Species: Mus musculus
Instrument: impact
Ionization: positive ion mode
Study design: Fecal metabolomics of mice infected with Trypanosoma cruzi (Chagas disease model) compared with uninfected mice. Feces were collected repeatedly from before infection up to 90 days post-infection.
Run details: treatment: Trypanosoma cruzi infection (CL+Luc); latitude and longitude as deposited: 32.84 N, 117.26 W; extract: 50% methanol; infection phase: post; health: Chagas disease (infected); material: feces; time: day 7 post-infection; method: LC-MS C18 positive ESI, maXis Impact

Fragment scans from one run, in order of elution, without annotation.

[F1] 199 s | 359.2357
mass = 86.101 | I = 1.00
mass = 120.085 | I = 0.47
mass = 141.106 | I = 0.64
mass = 166.090 | I = 0.71
mass = 183.116 | I = 0.46
mass = 187.112 | I = 0.67
mass = 188.074 | I = 0.27
mass = 200.141 | I = 0.33
mass = 212.095 | I = 0.71
mass = 229.122 | I = 0.58

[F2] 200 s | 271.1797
mass = 84.086 | I = 0.18
mass = 107.054 | I = 1.00
mass = 112.116 | I = 0.39
mass = 135.048 | I = 0.18
mass = 150.071 | I = 0.42
mass = 151.082 | I = 0.14
mass = 155.122 | I = 0.46
mass = 163.079 | I = 0.23
mass = 165.096 | I = 0.20
mass = 191.074 | I = 0.38

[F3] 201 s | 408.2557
mass = 84.085 | I = 0.13
mass = 86.101 | I = 1.00
mass = 120.083 | I = 0.17
mass = 130.089 | I = 0.18
mass = 136.080 | I = 0.21
mass = 147.117 | I = 0.14
mass = 159.089 | I = 0.11
mass = 166.088 | I = 0.12
mass = 188.074 | I = 0.11
mass = 199.182 | I = 0.27

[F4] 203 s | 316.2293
mass = 86.101 | I = 1.00
mass = 109.106 | I = 0.05
mass = 110.076 | I = 0.12
mass = 120.085 | I = 0.05
mass = 132.106 | I = 0.37
mass = 156.085 | I = 0.05
mass = 157.138 | I = 0.24
mass = 185.131 | I = 0.09
mass = 188.076 | I = 0.09
mass = 203.141 | I = 0.17

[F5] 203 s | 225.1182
mass = 91.058 | I = 0.27
mass = 105.074 | I = 0.14
mass = 107.054 | I = 0.11
mass = 117.074 | I = 0.10
mass = 119.090 | I = 1.00
mass = 133.105 | I = 0.40
mass = 137.099 | I = 0.42
mass = 161.099 | I = 0.09
mass = 162.057 | I = 0.13
mass = 163.060 | I = 0.36

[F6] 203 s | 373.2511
mass = 84.049 | I = 0.22
mass = 86.101 | I = 1.00
mass = 102.058 | I = 0.21
mass = 116.075 | I = 0.24
mass = 120.085 | I = 0.70
mass = 197.131 | I = 0.37
mass = 215.143 | I = 0.29
mass = 242.156 | I = 0.18
mass = 243.137 | I = 0.27
mass = 315.174 | I = 0.20

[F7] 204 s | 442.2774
mass = 107.054 | I = 0.12
mass = 205.137 | I = 0.18
mass = 206.121 | I = 1.00
mass = 207.124 | I = 0.14
mass = 220.137 | I = 0.07
mass = 276.210 | I = 0.12
mass = 277.195 | I = 0.16
mass = 294.220 | I = 0.11
mass = 425.246 | I = 0.08
mass = 442.272 | I = 0.28

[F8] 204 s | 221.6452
mass = 72.086 | I = 0.04
mass = 107.053 | I = 0.93
mass = 108.057 | I = 0.07
mass = 116.054 | I = 0.08
mass = 134.064 | I = 0.13
mass = 144.048 | I = 0.17
mass = 148.043 | I = 0.07
mass = 162.059 | I = 1.00
mass = 163.062 | I = 0.09
mass = 206.121 | I = 0.21

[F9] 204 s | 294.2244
mass = 72.086 | I = 0.05
mass = 107.054 | I = 0.32
mass = 110.074 | I = 0.05
mass = 120.084 | I = 0.07
mass = 149.063 | I = 0.08
mass = 163.090 | I = 0.37
mass = 181.101 | I = 0.60
mass = 206.121 | I = 1.00
mass = 207.124 | I = 0.08
mass = 277.193 | I = 0.08

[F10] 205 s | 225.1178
mass = 107.052 | I = 0.14
mass = 108.057 | I = 0.12
mass = 119.090 | I = 0.23
mass = 135.068 | I = 0.16
mass = 144.049 | I = 0.13
mass = 145.051 | I = 0.27
mass = 162.059 | I = 0.40
mass = 163.062 | I = 1.00
mass = 164.063 | I = 0.10
mass = 167.074 | I = 0.30

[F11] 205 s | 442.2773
mass = 107.054 | I = 0.13
mass = 205.137 | I = 0.18
mass = 206.121 | I = 1.00
mass = 207.125 | I = 0.14
mass = 220.137 | I = 0.07
mass = 276.211 | I = 0.11
mass = 277.195 | I = 0.16
mass = 294.221 | I = 0.10
mass = 425.246 | I = 0.08
mass = 442.272 | I = 0.26

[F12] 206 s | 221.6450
mass = 107.054 | I = 0.80
mass = 108.056 | I = 0.04
mass = 116.054 | I = 0.09
mass = 121.070 | I = 0.05
mass = 134.064 | I = 0.14
mass = 144.048 | I = 0.16
mass = 148.044 | I = 0.07
mass = 162.059 | I = 1.00
mass = 163.063 | I = 0.09
mass = 206.120 | I = 0.16

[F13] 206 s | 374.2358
mass = 86.102 | I = 0.97
mass = 116.074 | I = 0.48
mass = 120.085 | I = 1.00
mass = 132.107 | I = 0.24
mass = 136.080 | I = 0.68
mass = 187.111 | I = 0.24
mass = 197.132 | I = 0.36
mass = 215.142 | I = 0.25
mass = 233.169 | I = 0.18
mass = 243.138 | I = 0.38

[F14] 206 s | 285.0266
mass = 80.055 | I = 0.03
mass = 92.054 | I = 0.67
mass = 93.057 | I = 0.04
mass = 108.049 | I = 0.93
mass = 109.052 | I = 0.05
mass = 110.065 | I = 0.10
mass = 120.059 | I = 0.05
mass = 130.021 | I = 0.11
mass = 156.016 | I = 1.00
mass = 157.017 | I = 0.05

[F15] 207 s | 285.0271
mass = 65.044 | I = 0.03
mass = 92.054 | I = 0.73
mass = 93.058 | I = 0.04
mass = 108.049 | I = 1.00
mass = 109.052 | I = 0.05
mass = 110.065 | I = 0.09
mass = 120.060 | I = 0.06
mass = 130.021 | I = 0.10
mass = 156.015 | I = 0.85
mass = 157.018 | I = 0.05

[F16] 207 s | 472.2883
mass = 137.064 | I = 0.19
mass = 206.121 | I = 0.95
mass = 235.148 | I = 0.18
mass = 236.132 | I = 1.00
mass = 237.134 | I = 0.16
mass = 277.194 | I = 0.19
mass = 306.221 | I = 0.19
mass = 307.206 | I = 0.17
mass = 455.257 | I = 0.20
mass = 472.283 | I = 0.81

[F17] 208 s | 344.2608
mass = 70.071 | I = 0.15
mass = 72.086 | I = 0.20
mass = 86.101 | I = 1.00
mass = 110.076 | I = 0.10
mass = 183.153 | I = 0.11
mass = 185.169 | I = 0.66
mass = 187.148 | I = 0.10
mass = 229.158 | I = 0.33
mass = 245.188 | I = 0.08
mass = 298.074 | I = 0.12

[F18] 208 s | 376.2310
mass = 84.085 | I = 0.13
mass = 86.101 | I = 0.65
mass = 116.075 | I = 0.46
mass = 120.085 | I = 1.00
mass = 121.089 | I = 0.10
mass = 136.080 | I = 0.29
mass = 142.127 | I = 0.18
mass = 187.148 | I = 0.63
mass = 233.167 | I = 0.28
mass = 263.141 | I = 0.11

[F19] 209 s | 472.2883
mass = 137.064 | I = 0.24
mass = 205.137 | I = 0.16
mass = 206.121 | I = 0.96
mass = 235.148 | I = 0.20
mass = 236.132 | I = 1.00
mass = 237.135 | I = 0.17
mass = 277.195 | I = 0.16
mass = 307.206 | I = 0.16
mass = 455.257 | I = 0.17
mass = 472.283 | I = 0.63

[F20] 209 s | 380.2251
mass = 74.066 | I = 0.05
mass = 86.101 | I = 0.24
mass = 101.076 | I = 0.10
mass = 120.086 | I = 0.10
mass = 142.127 | I = 0.19
mass = 143.123 | I = 0.06
mass = 166.092 | I = 0.05
mass = 187.148 | I = 1.00
mass = 188.151 | I = 0.10
mass = 253.170 | I = 0.04

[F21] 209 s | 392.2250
mass = 86.102 | I = 0.30
mass = 98.101 | I = 0.60
mass = 120.085 | I = 0.21
mass = 123.121 | I = 0.09
mass = 155.121 | I = 0.18
mass = 171.153 | I = 0.40
mass = 199.148 | I = 1.00
mass = 200.150 | I = 0.10
mass = 319.176 | I = 0.50
mass = 320.178 | I = 0.11

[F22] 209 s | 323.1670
mass = 96.085 | I = 0.03
mass = 124.080 | I = 0.27
mass = 136.080 | I = 0.36
mass = 137.082 | I = 0.02
mass = 164.075 | I = 1.00
mass = 165.078 | I = 0.08
mass = 182.085 | I = 0.15

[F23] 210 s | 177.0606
mass = 78.052 | I = 0.20
mass = 89.043 | I = 1.00
mass = 105.039 | I = 0.15
mass = 106.045 | I = 0.21
mass = 117.038 | I = 0.68
mass = 118.042 | I = 0.13
mass = 134.040 | I = 0.68
mass = 145.032 | I = 0.47
mass = 149.064 | I = 0.43
mass = 177.058 | I = 0.11

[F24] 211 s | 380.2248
mass = 86.101 | I = 0.50
mass = 110.074 | I = 0.11
mass = 120.085 | I = 0.26
mass = 130.090 | I = 0.09
mass = 136.079 | I = 0.18
mass = 142.128 | I = 0.19
mass = 166.090 | I = 0.28
mass = 187.148 | I = 1.00
mass = 267.139 | I = 0.12
mass = 289.205 | I = 0.10

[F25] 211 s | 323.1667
mass = 105.073 | I = 0.07
mass = 124.079 | I = 0.25
mass = 126.096 | I = 0.14
mass = 136.079 | I = 0.52
mass = 137.067 | I = 0.07
mass = 150.130 | I = 0.11
mass = 151.115 | I = 0.08
mass = 164.075 | I = 1.00
mass = 182.086 | I = 0.16
mass = 321.217 | I = 0.12

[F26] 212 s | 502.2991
mass = 137.063 | I = 0.19
mass = 235.147 | I = 0.17
mass = 236.131 | I = 1.00
mass = 237.134 | I = 0.17
mass = 253.158 | I = 0.07
mass = 306.220 | I = 0.16
mass = 307.204 | I = 0.18
mass = 324.231 | I = 0.14
mass = 485.266 | I = 0.11
mass = 502.292 | I = 0.46

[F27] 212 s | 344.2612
mass = 70.071 | I = 0.11
mass = 72.086 | I = 0.31
mass = 85.034 | I = 0.10
mass = 86.102 | I = 1.00
mass = 95.090 | I = 0.14
mass = 132.106 | I = 0.12
mass = 183.152 | I = 0.14
mass = 185.168 | I = 0.77
mass = 239.132 | I = 0.17
mass = 245.189 | I = 0.31

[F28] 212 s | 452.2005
mass = 86.101 | I = 0.10
mass = 126.095 | I = 0.19
mass = 159.116 | I = 0.16
mass = 188.040 | I = 0.12
mass = 215.126 | I = 0.14
mass = 239.178 | I = 0.73
mass = 260.059 | I = 0.11
mass = 273.169 | I = 0.17
mass = 299.184 | I = 0.59
mass = 452.194 | I = 1.00

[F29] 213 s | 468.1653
mass = 107.053 | I = 0.08
mass = 137.063 | I = 0.15
mass = 147.047 | I = 0.09
mass = 177.058 | I = 0.09
mass = 206.121 | I = 0.83
mass = 236.131 | I = 0.30
mass = 250.147 | I = 0.18
mass = 324.228 | I = 0.09
mass = 455.256 | I = 0.44
mass = 468.158 | I = 1.00

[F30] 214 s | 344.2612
mass = 72.087 | I = 0.41
mass = 85.033 | I = 0.81
mass = 86.101 | I = 1.00
mass = 95.090 | I = 0.91
mass = 109.105 | I = 0.22
mass = 137.100 | I = 0.36
mass = 144.106 | I = 0.25
mass = 165.095 | I = 0.50
mass = 185.169 | I = 0.69
mass = 239.131 | I = 0.89
